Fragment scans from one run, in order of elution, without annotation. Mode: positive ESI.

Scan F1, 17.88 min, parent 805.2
414.1 → 999; 413.1 → 592; 640.2 → 69; 564.4 → 60; 728.3 → 41; 768.4 → 37; 660.8 → 36; 419.5 → 34; 507.3 → 31; 596.1 → 29; 591.1 → 27; 759.2 → 21; 536.5 → 20; 787.2 → 19

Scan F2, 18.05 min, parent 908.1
358.5 → 999; 428.9 → 789; 429.8 → 739; 354.9 → 406; 430.7 → 360; 359.4 → 312; 342.3 → 218; 355.8 → 190; 298.7 → 177; 325.0 → 167; 360.5 → 149; 502.8 → 114; 267.1 → 112; 312.8 → 104

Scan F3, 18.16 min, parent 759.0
298.5 → 999; 502.8 → 531; 358.5 → 344; 428.9 → 333; 281.0 → 264; 299.6 → 232; 282.3 → 190; 266.7 → 174; 312.6 → 154; 503.6 → 110; 414.7 → 93; 429.8 → 83; 372.6 → 68; 296.9 → 67

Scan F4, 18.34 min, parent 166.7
149.0 → 999; 119.9 → 373; 133.7 → 289; 121.2 → 214; 152.6 → 139; 151.6 → 138; 124.8 → 49

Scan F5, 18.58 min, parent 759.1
298.5 → 999; 502.8 → 343; 428.9 → 325; 358.5 → 230; 312.7 → 170; 282.5 → 146; 280.9 → 130; 299.7 → 111; 503.9 → 86; 414.8 → 82; 297.7 → 63; 343.9 → 58; 266.8 → 56; 429.9 → 54

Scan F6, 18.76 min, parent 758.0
298.5 → 999; 502.8 → 592; 358.6 → 412; 312.6 → 403; 280.9 → 348; 428.7 → 233; 384.4 → 198; 282.7 → 184; 266.6 → 145; 297.5 → 128; 741.4 → 112; 414.7 → 104; 221.1 → 89; 317.9 → 88

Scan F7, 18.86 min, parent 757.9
298.6 → 999; 502.6 → 406; 358.5 → 339; 428.8 → 328; 280.9 → 232; 266.9 → 157; 325.0 → 144; 414.9 → 99; 721.4 → 93; 289.8 → 91; 282.2 → 88; 265.0 → 81; 356.4 → 70; 312.2 → 69

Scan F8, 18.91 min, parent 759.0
298.5 → 999; 502.7 → 627; 428.8 → 315; 358.5 → 313; 312.6 → 303; 280.9 → 260; 414.8 → 175; 266.9 → 170; 344.4 → 150; 372.6 → 89; 299.5 → 87; 282.5 → 86; 460.0 → 70; 354.7 → 65

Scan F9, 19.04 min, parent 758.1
298.5 → 999; 502.8 → 339; 372.6 → 230; 358.3 → 224; 428.9 → 191; 415.1 → 158; 280.9 → 121; 266.8 → 113; 297.6 → 97; 354.8 → 90; 312.7 → 90; 534.5 → 69; 356.4 → 64; 344.3 → 59

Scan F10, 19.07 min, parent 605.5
595.0 → 999; 493.2 → 705; 549.2 → 590; 596.0 → 476; 478.4 → 328; 425.7 → 298; 416.8 → 262; 463.9 → 237; 369.6 → 173; 549.8 → 134; 515.1 → 129; 250.5 → 126; 410.5 → 118; 424.2 → 114

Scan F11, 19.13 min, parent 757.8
298.5 → 999; 358.6 → 479; 502.7 → 459; 266.8 → 336; 428.8 → 293; 265.1 → 225; 312.6 → 173; 280.9 → 172; 414.7 → 161; 325.1 → 148; 284.5 → 143; 749.9 → 135; 721.2 → 122; 357.3 → 112

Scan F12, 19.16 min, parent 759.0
298.6 → 999; 428.8 → 459; 502.7 → 430; 358.5 → 387; 281.0 → 300; 312.6 → 207; 266.8 → 197; 414.8 → 167; 299.6 → 160; 297.8 → 106; 359.6 → 98; 282.6 → 89; 503.8 → 87; 372.3 → 79

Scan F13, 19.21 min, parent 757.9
298.4 → 999; 358.5 → 419; 502.9 → 376; 428.8 → 297; 281.0 → 244; 296.7 → 163; 328.0 → 137; 551.3 → 109; 344.6 → 104; 282.7 → 91; 680.6 → 90; 630.0 → 90; 342.6 → 86; 238.4 → 85

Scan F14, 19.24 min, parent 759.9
298.6 → 999; 299.6 → 622; 358.4 → 442; 503.8 → 396; 428.8 → 330; 280.8 → 266; 359.6 → 243; 502.7 → 229; 429.7 → 226; 312.5 → 207; 282.0 → 170; 356.9 → 148; 344.6 → 133; 360.6 → 128

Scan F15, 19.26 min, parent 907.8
358.5 → 999; 429.9 → 975; 428.8 → 901; 359.5 → 766; 354.9 → 410; 356.0 → 338; 430.8 → 330; 325.7 → 202; 357.0 → 192; 298.1 → 131; 284.8 → 124; 298.7 → 123; 325.0 → 111; 266.9 → 110

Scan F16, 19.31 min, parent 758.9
298.5 → 999; 502.8 → 470; 428.8 → 313; 358.4 → 276; 281.0 → 193; 282.4 → 134; 312.6 → 125; 266.8 → 94; 355.0 → 82; 325.1 → 77; 414.6 → 63; 503.7 → 59; 299.5 → 59; 340.9 → 51

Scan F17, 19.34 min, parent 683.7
428.8 → 999; 358.4 → 482; 298.7 → 214; 342.0 → 182; 355.3 → 173; 341.0 → 142; 325.1 → 97; 530.1 → 95; 269.0 → 89; 537.1 → 84; 553.6 → 83; 572.4 → 82; 284.6 → 75; 488.3 → 74

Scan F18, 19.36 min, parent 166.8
148.9 → 999; 119.9 → 507; 134.0 → 230; 149.7 → 76; 104.8 → 71; 152.6 → 71; 166.6 → 54; 73.9 → 30; 134.8 → 20; 80.8 → 18

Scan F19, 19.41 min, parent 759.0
298.5 → 999; 428.8 → 451; 502.7 → 445; 280.9 → 244; 358.6 → 187; 312.5 → 159; 414.8 → 133; 282.6 → 97; 372.5 → 82; 266.9 → 80; 354.8 → 76; 344.4 → 61; 313.8 → 58; 296.8 → 56

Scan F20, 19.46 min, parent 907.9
428.8 → 999; 358.5 → 790; 429.9 → 591; 354.9 → 403; 359.4 → 396; 372.4 → 205; 298.7 → 188; 355.8 → 173; 356.6 → 149; 342.7 → 130; 299.8 → 119; 430.7 → 108; 340.9 → 106; 373.5 → 100

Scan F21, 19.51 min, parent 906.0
428.8 → 999; 358.5 → 364; 354.9 → 167; 372.4 → 98; 325.0 → 81; 298.5 → 71; 284.6 → 66; 341.0 → 61; 356.5 → 51; 357.5 → 51; 515.3 → 33; 502.9 → 33; 342.5 → 32; 712.3 → 29

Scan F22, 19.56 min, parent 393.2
149.0 → 999; 279.8 → 516; 150.0 → 492; 166.7 → 358; 278.6 → 331; 167.8 → 271; 261.5 → 141; 280.7 → 114; 150.9 → 87; 260.4 → 71; 182.4 → 50; 181.5 → 47; 393.1 → 44; 262.6 → 35

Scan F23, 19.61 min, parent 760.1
298.5 → 999; 299.5 → 633; 503.8 → 515; 429.8 → 413; 358.4 → 391; 280.9 → 320; 502.7 → 300; 282.3 → 263; 359.4 → 242; 428.7 → 188; 297.7 → 164; 266.9 → 163; 344.6 → 142; 313.6 → 139

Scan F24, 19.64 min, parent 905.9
428.8 → 999; 358.5 → 366; 354.9 → 228; 298.5 → 172; 372.4 → 138; 356.5 → 80; 341.0 → 77; 344.7 → 75; 325.2 → 65; 357.8 → 63; 668.9 → 63; 266.9 → 55; 284.9 → 52; 385.9 → 42

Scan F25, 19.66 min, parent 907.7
428.8 → 999; 429.8 → 639; 358.5 → 600; 354.9 → 370; 359.5 → 212; 355.8 → 185; 298.6 → 143; 430.8 → 113; 461.7 → 108; 372.4 → 91; 342.1 → 90; 281.0 → 87; 326.1 → 77; 284.7 → 51

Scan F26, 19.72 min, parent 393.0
149.0 → 999; 279.8 → 725; 149.9 → 643; 166.7 → 440; 278.9 → 243; 167.7 → 229; 278.0 → 124; 260.2 → 111; 261.5 → 94; 180.7 → 68; 163.5 → 59; 259.4 → 41; 280.7 → 41; 150.9 → 34

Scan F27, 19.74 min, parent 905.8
428.8 → 999; 358.6 → 582; 354.7 → 389; 325.1 → 214; 298.6 → 209; 372.7 → 192; 284.6 → 181; 356.4 → 134; 357.6 → 119; 905.6 → 111; 502.8 → 111; 386.4 → 87; 531.5 → 82; 587.0 → 75

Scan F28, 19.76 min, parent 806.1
414.1 → 999; 415.1 → 544; 413.0 → 542; 759.0 → 472; 352.3 → 300; 624.8 → 241; 506.7 → 229; 577.5 → 200; 482.4 → 149; 585.5 → 115; 787.0 → 98; 646.6 → 86; 475.1 → 84; 685.5 → 68

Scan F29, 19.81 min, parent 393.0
149.0 → 999; 279.8 → 481; 166.7 → 439; 150.0 → 393; 167.8 → 264; 278.7 → 251; 261.4 → 163; 260.4 → 102; 280.7 → 45; 112.5 → 35; 113.5 → 25; 262.5 → 23; 151.0 → 19; 181.8 → 18

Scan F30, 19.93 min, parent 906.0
428.8 → 999; 358.5 → 498; 354.8 → 225; 372.4 → 189; 324.9 → 134; 460.5 → 105; 342.4 → 97; 357.5 → 67; 386.3 → 63; 502.7 → 62; 450.3 → 61; 298.5 → 61; 294.6 → 59; 681.1 → 58

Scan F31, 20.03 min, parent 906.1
428.8 → 999; 358.4 → 792; 354.9 → 259; 415.0 → 177; 460.3 → 166; 356.2 → 164; 298.4 → 159; 372.5 → 110; 386.4 → 104; 325.1 → 84; 341.0 → 81; 906.4 → 64; 342.6 → 64; 357.3 → 63

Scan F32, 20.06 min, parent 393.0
149.0 → 999; 279.8 → 606; 150.0 → 482; 166.7 → 473; 167.7 → 268; 278.8 → 225; 261.5 → 80; 260.5 → 71; 280.8 → 59; 180.8 → 54; 168.7 → 49; 151.0 → 45; 112.9 → 42; 278.0 → 36

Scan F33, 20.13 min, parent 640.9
529.1 → 999; 628.6 → 767; 578.9 → 582; 641.3 → 510; 591.2 → 438; 576.9 → 377; 401.8 → 299; 244.7 → 285; 256.7 → 269; 244.0 → 258; 453.0 → 252; 609.4 → 197; 428.3 → 161; 385.2 → 128

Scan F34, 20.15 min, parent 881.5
707.0 → 999; 523.5 → 784; 352.0 → 445; 771.3 → 423; 506.0 → 423; 460.2 → 409; 491.0 → 336; 686.5 → 326; 509.5 → 325; 397.5 → 298; 508.4 → 297; 844.2 → 271; 824.9 → 265; 383.1 → 236

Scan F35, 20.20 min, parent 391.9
149.0 → 999; 278.8 → 641; 166.7 → 601; 260.6 → 102; 259.8 → 67; 180.6 → 66; 279.7 → 63; 278.1 → 58; 163.0 → 29; 112.0 → 27; 258.4 → 25; 112.7 → 24; 167.7 → 17; 150.1 → 16

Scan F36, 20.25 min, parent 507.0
343.3 → 999; 434.5 → 480; 242.6 → 452; 423.9 → 259; 474.8 → 246; 497.5 → 229; 349.5 → 224; 388.8 → 222; 382.7 → 218; 352.0 → 194; 420.9 → 173; 315.3 → 113; 461.1 → 83; 489.3 → 54

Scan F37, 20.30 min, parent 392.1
149.0 → 999; 278.7 → 625; 166.7 → 420; 260.5 → 187; 180.7 → 86; 149.8 → 65; 279.7 → 50; 162.8 → 43; 259.5 → 36; 258.2 → 15; 365.5 → 15; 112.7 → 14; 261.6 → 12; 120.9 → 11

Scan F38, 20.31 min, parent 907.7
428.8 → 999; 429.8 → 619; 358.6 → 480; 354.8 → 470; 355.9 → 291; 359.6 → 198; 298.6 → 164; 356.8 → 104; 386.6 → 103; 372.1 → 103; 430.8 → 98; 284.9 → 82; 342.7 → 78; 326.3 → 65

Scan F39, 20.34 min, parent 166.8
148.9 → 999; 119.9 → 434; 152.5 → 204; 106.8 → 108; 149.6 → 69; 162.7 → 45; 108.8 → 33; 134.9 → 31; 75.0 → 29; 124.7 → 21; 133.8 → 19

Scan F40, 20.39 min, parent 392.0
149.0 → 999; 278.7 → 720; 166.8 → 436; 260.5 → 152; 180.7 → 50; 163.0 → 37; 166.2 → 35; 259.8 → 34; 149.8 → 25; 120.9 → 25; 112.5 → 22; 279.8 → 18

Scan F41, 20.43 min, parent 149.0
116.6 → 999; 134.5 → 313; 148.6 → 251; 130.1 → 77; 93.0 → 51; 73.0 → 44; 86.9 → 42; 131.1 → 29; 101.8 → 12

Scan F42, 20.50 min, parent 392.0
149.0 → 999; 278.7 → 694; 166.7 → 552; 260.4 → 151; 279.9 → 51; 180.6 → 45; 111.9 → 24; 112.8 → 21; 149.8 → 13; 277.6 → 12; 259.1 → 12

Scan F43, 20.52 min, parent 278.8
166.7 → 999; 204.6 → 625; 148.8 → 552; 252.5 → 222; 234.7 → 118; 249.9 → 117; 261.1 → 115; 206.9 → 97; 279.1 → 63; 223.5 → 56; 165.9 → 55; 214.3 → 49; 268.3 → 38

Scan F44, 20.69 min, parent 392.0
149.0 → 999; 278.7 → 563; 166.8 → 515; 260.4 → 157; 150.1 → 60; 180.7 → 34; 165.9 → 26; 279.8 → 22; 112.7 → 20; 277.8 → 18; 163.0 → 16; 258.8 → 16; 112.0 → 10

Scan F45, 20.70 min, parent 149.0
116.6 → 999; 134.6 → 246; 129.7 → 75; 104.7 → 49; 125.8 → 47; 121.6 → 30; 130.9 → 21

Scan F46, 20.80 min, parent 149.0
116.6 → 999; 134.5 → 291; 115.9 → 85; 129.8 → 83; 120.8 → 73; 104.6 → 70; 132.2 → 47; 101.6 → 43; 106.8 → 32

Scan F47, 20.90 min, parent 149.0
116.4 → 999; 130.8 → 178; 102.7 → 164; 101.4 → 141; 120.8 → 134; 134.5 → 109; 84.7 → 78

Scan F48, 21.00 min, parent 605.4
595.0 → 999; 549.1 → 508; 493.1 → 468; 425.7 → 232; 369.8 → 201; 482.8 → 158; 306.5 → 147; 596.1 → 141; 549.7 → 84; 370.8 → 79; 418.6 → 65; 514.8 → 59; 362.9 → 57; 410.1 → 51

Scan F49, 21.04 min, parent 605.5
595.1 → 999; 493.2 → 714; 549.3 → 505; 369.6 → 294; 425.4 → 233; 482.8 → 132; 596.0 → 124; 313.8 → 78; 418.1 → 68; 370.7 → 68; 381.1 → 68; 437.2 → 62; 514.0 → 59; 464.5 → 48

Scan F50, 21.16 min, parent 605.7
595.0 → 999; 549.3 → 606; 493.3 → 592; 425.7 → 330; 482.8 → 199; 369.8 → 187; 596.1 → 162; 313.8 → 77; 418.6 → 76; 306.6 → 65; 381.0 → 63; 513.9 → 44; 410.2 → 43; 278.6 → 37

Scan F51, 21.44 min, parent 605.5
595.0 → 999; 549.3 → 799; 493.2 → 603; 425.5 → 290; 482.8 → 220; 596.0 → 207; 369.6 → 184; 306.8 → 104; 250.5 → 77; 362.4 → 70; 370.6 → 69; 514.4 → 69; 512.0 → 69; 410.2 → 63

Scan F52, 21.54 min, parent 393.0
149.0 → 999; 279.8 → 639; 150.0 → 539; 166.8 → 384; 278.8 → 310; 167.8 → 247; 260.9 → 149; 261.6 → 74; 280.8 → 68; 112.5 → 64; 180.8 → 56; 259.7 → 47; 150.9 → 41; 168.8 → 36

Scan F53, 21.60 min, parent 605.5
595.1 → 999; 549.3 → 786; 493.2 → 626; 425.8 → 374; 369.6 → 248; 482.8 → 217; 410.3 → 112; 595.9 → 79; 313.5 → 71; 437.3 → 69; 418.5 → 59; 362.2 → 55; 257.8 → 50; 494.6 → 49

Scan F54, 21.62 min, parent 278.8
166.7 → 999; 149.0 → 972; 180.4 → 268; 246.8 → 243; 261.1 → 156; 259.8 → 93; 232.0 → 63

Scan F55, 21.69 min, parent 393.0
149.0 → 999; 279.7 → 614; 166.7 → 466; 150.0 → 412; 278.8 → 272; 167.8 → 197; 260.3 → 187; 261.4 → 117; 280.7 → 74; 180.7 → 52; 168.8 → 36; 113.6 → 29; 151.2 → 24; 112.0 → 22

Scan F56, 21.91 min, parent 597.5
418.0 → 999; 578.9 → 956; 466.8 → 887; 541.1 → 774; 305.5 → 693; 354.8 → 529; 242.7 → 427; 484.9 → 411; 298.6 → 380; 386.5 → 375; 361.6 → 344; 498.6 → 297; 579.9 → 286; 491.1 → 274

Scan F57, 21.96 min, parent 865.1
506.4 → 999; 475.0 → 454; 492.0 → 381; 334.9 → 248; 352.5 → 245; 366.3 → 159; 865.4 → 134; 778.8 → 119; 474.3 → 114; 308.1 → 95; 487.8 → 87; 394.5 → 78; 302.3 → 63; 480.9 → 58

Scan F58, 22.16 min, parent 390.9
149.0 → 999; 278.7 → 707; 166.7 → 548; 260.4 → 177; 162.9 → 77; 277.9 → 37; 180.7 → 34; 258.7 → 31; 112.5 → 25; 110.5 → 11

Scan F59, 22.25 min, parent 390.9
149.0 → 999; 278.7 → 691; 166.8 → 553; 260.5 → 155; 163.1 → 50; 180.6 → 31; 112.7 → 26; 259.8 → 22; 165.8 → 22; 111.9 → 11; 277.0 → 10

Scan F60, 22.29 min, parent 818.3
622.4 → 999; 491.5 → 781; 730.5 → 609; 788.3 → 523; 445.5 → 332; 747.4 → 279; 729.9 → 231; 629.2 → 230; 617.4 → 124; 312.7 → 121; 786.2 → 120; 444.4 → 71

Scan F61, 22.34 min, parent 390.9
149.0 → 999; 278.7 → 622; 166.7 → 591; 260.5 → 148; 112.6 → 64; 163.0 → 43; 180.7 → 30; 259.6 → 27; 258.7 → 10

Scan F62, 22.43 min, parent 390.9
149.0 → 999; 278.7 → 587; 166.7 → 469; 260.5 → 148; 259.4 → 70; 180.6 → 55; 162.9 → 28; 112.6 → 24; 165.6 → 17; 276.9 → 11

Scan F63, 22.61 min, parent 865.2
475.0 → 999; 506.4 → 762; 334.6 → 747; 490.9 → 640; 491.8 → 227; 348.5 → 212; 380.2 → 166; 474.2 → 134; 429.6 → 133; 352.1 → 112; 479.3 → 88; 384.0 → 88; 505.1 → 88; 778.2 → 79

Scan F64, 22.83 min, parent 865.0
474.9 → 999; 506.3 → 835; 505.6 → 561; 491.9 → 460; 334.6 → 446; 352.3 → 441; 565.4 → 175; 317.1 → 164; 485.7 → 160; 489.9 → 147; 322.4 → 141; 707.3 → 127; 366.0 → 126; 506.9 → 117

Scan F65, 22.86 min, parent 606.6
549.6 → 999; 596.1 → 597; 493.5 → 561; 426.0 → 507; 595.0 → 433; 370.0 → 213; 550.3 → 181; 419.0 → 149; 494.1 → 142; 597.1 → 113; 313.9 → 109; 258.1 → 76; 482.9 → 74; 362.5 → 70

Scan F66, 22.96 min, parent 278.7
166.8 → 999; 149.1 → 212; 180.8 → 170; 224.6 → 97; 250.8 → 92; 277.2 → 87; 235.7 → 54; 232.0 → 42

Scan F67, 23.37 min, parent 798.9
753.5 → 999; 424.8 → 966; 651.0 → 910; 714.1 → 874; 413.2 → 739; 427.1 → 334; 590.1 → 301; 797.1 → 97

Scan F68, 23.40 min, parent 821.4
720.8 → 999; 571.4 → 897; 714.2 → 784; 790.2 → 684; 565.8 → 481; 762.3 → 476; 759.4 → 424; 821.3 → 337; 740.1 → 302; 788.8 → 272; 582.5 → 271; 564.7 → 189

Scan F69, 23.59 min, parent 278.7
166.7 → 999; 148.7 → 228; 274.4 → 137; 260.8 → 97; 209.1 → 48; 175.2 → 41; 162.9 → 31; 250.3 → 30

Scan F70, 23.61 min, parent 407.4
166.5 → 999; 328.0 → 741; 278.7 → 528; 149.9 → 456; 407.4 → 353; 260.5 → 344; 388.9 → 275; 217.8 → 199; 148.9 → 184; 361.0 → 159; 390.0 → 124; 162.8 → 120; 348.6 → 118; 275.6 → 118

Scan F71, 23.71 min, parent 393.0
149.0 → 999; 279.7 → 768; 150.0 → 586; 166.8 → 509; 278.7 → 414; 261.5 → 246; 167.8 → 239; 260.4 → 148; 280.8 → 59; 163.0 → 51; 113.7 → 42; 181.9 → 31; 180.8 → 30; 277.1 → 30

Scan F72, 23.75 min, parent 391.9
149.0 → 999; 278.7 → 800; 166.7 → 544; 260.6 → 130; 260.0 → 49; 163.0 → 40; 150.2 → 29; 112.6 → 25; 180.7 → 25; 279.9 → 13; 167.8 → 13; 277.4 → 11

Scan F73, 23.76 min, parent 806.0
414.2 → 999; 413.2 → 642; 415.0 → 461; 759.2 → 350; 548.7 → 158; 657.2 → 131; 383.0 → 102; 719.0 → 79; 676.0 → 71; 522.0 → 61; 732.4 → 45; 505.0 → 41; 302.2 → 35; 647.2 → 35

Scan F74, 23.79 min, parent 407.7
366.2 → 999; 278.6 → 462; 375.8 → 333; 166.7 → 330; 304.2 → 168; 238.6 → 157; 312.7 → 153; 155.6 → 138; 279.9 → 138; 128.9 → 128; 277.8 → 109; 149.3 → 103; 164.9 → 89; 233.2 → 80

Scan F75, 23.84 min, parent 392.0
149.0 → 999; 278.7 → 689; 166.8 → 437; 260.4 → 126; 162.9 → 31; 180.7 → 30; 259.6 → 28; 166.0 → 27; 112.7 → 26; 150.2 → 23; 148.4 → 20; 120.9 → 16; 279.8 → 14; 258.3 → 11

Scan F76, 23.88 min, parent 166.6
148.8 → 999; 119.9 → 163; 163.1 → 147; 102.8 → 32; 149.5 → 17; 150.6 → 13

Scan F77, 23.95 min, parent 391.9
149.0 → 999; 278.7 → 680; 166.7 → 501; 260.4 → 104; 180.7 → 45; 112.6 → 40; 163.0 → 26; 258.8 → 17; 149.8 → 17

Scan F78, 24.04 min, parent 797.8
797.4 → 999; 601.7 → 958; 674.4 → 278; 572.3 → 196; 549.1 → 146; 685.2 → 139; 615.5 → 47

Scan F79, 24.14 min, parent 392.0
149.0 → 999; 278.7 → 684; 166.8 → 574; 260.5 → 215; 259.7 → 50; 162.9 → 45; 149.9 → 38; 112.5 → 34; 180.7 → 32; 279.8 → 28; 275.9 → 26; 277.8 → 25; 166.1 → 15; 179.0 → 13

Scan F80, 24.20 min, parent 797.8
478.1 → 999; 767.4 → 835; 485.2 → 534; 736.1 → 433; 414.9 → 337; 715.8 → 238; 604.9 → 236; 614.6 → 197; 637.7 → 160; 716.8 → 112

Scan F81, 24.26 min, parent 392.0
149.0 → 999; 278.8 → 597; 166.7 → 562; 260.4 → 169; 278.2 → 56; 180.6 → 49; 162.9 → 36; 279.8 → 25; 112.7 → 23; 259.4 → 22; 167.9 → 15; 149.8 → 15; 165.7 → 10

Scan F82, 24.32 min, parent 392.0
149.0 → 999; 278.7 → 641; 166.8 → 471; 260.5 → 181; 259.7 → 61; 163.0 → 59; 180.8 → 56; 277.9 → 47; 166.2 → 41; 112.5 → 37; 279.8 → 31; 150.1 → 26; 121.0 → 22; 167.8 → 11

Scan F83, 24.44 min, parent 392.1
149.0 → 999; 278.8 → 644; 166.8 → 594; 260.4 → 184; 278.1 → 71; 180.7 → 44; 163.0 → 35; 150.0 → 24; 112.7 → 23; 279.7 → 21; 259.3 → 20; 261.5 → 17

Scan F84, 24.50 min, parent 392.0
149.0 → 999; 278.7 → 748; 166.7 → 599; 260.5 → 153; 112.6 → 38; 163.0 → 38; 180.6 → 36; 165.9 → 27; 167.9 → 16; 259.5 → 15; 279.8 → 14; 261.6 → 11; 277.7 → 10; 184.2 → 10

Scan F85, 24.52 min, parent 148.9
116.7 → 999; 134.6 → 297; 131.0 → 122; 129.7 → 83; 149.1 → 70; 101.9 → 38; 112.6 → 38; 102.5 → 36; 85.2 → 34; 120.8 → 23

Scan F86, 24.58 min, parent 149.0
116.7 → 999; 148.7 → 672; 115.8 → 543; 134.4 → 448; 101.7 → 194; 131.9 → 150; 85.2 → 123; 129.9 → 114; 131.1 → 109; 114.2 → 104; 136.9 → 36

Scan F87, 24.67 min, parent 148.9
116.7 → 999; 134.6 → 407; 130.6 → 206; 148.6 → 200; 104.9 → 145; 106.9 → 136; 120.9 → 100; 115.8 → 95; 84.8 → 85; 72.8 → 77

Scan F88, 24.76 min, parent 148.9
116.6 → 999; 134.5 → 650; 148.6 → 301; 129.8 → 126; 116.0 → 51

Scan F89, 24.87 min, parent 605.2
493.0 → 999; 595.0 → 941; 425.5 → 610; 549.1 → 459; 369.8 → 276; 482.9 → 260; 478.4 → 188; 417.7 → 163; 437.0 → 141; 462.7 → 129; 250.4 → 127; 464.5 → 126; 354.0 → 92; 513.8 → 91

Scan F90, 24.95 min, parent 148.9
116.6 → 999; 134.5 → 400; 129.7 → 232; 115.7 → 183; 102.8 → 113; 121.0 → 73; 72.9 → 56; 130.8 → 55

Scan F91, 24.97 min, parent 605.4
595.0 → 999; 549.2 → 668; 493.1 → 460; 425.4 → 234; 369.6 → 171; 483.0 → 133; 313.7 → 122; 514.1 → 103; 478.3 → 103; 596.0 → 100; 370.8 → 80; 328.9 → 76; 482.3 → 64; 464.2 → 60

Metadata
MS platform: LCQ Advantage
Treatment: untreated
Run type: medium control
Dataset: Biofilm inhibitor taurolithocholic acid alters colony morphology, specialized metabolism, and virulence of Pseudomonas aeruginosa
Accession: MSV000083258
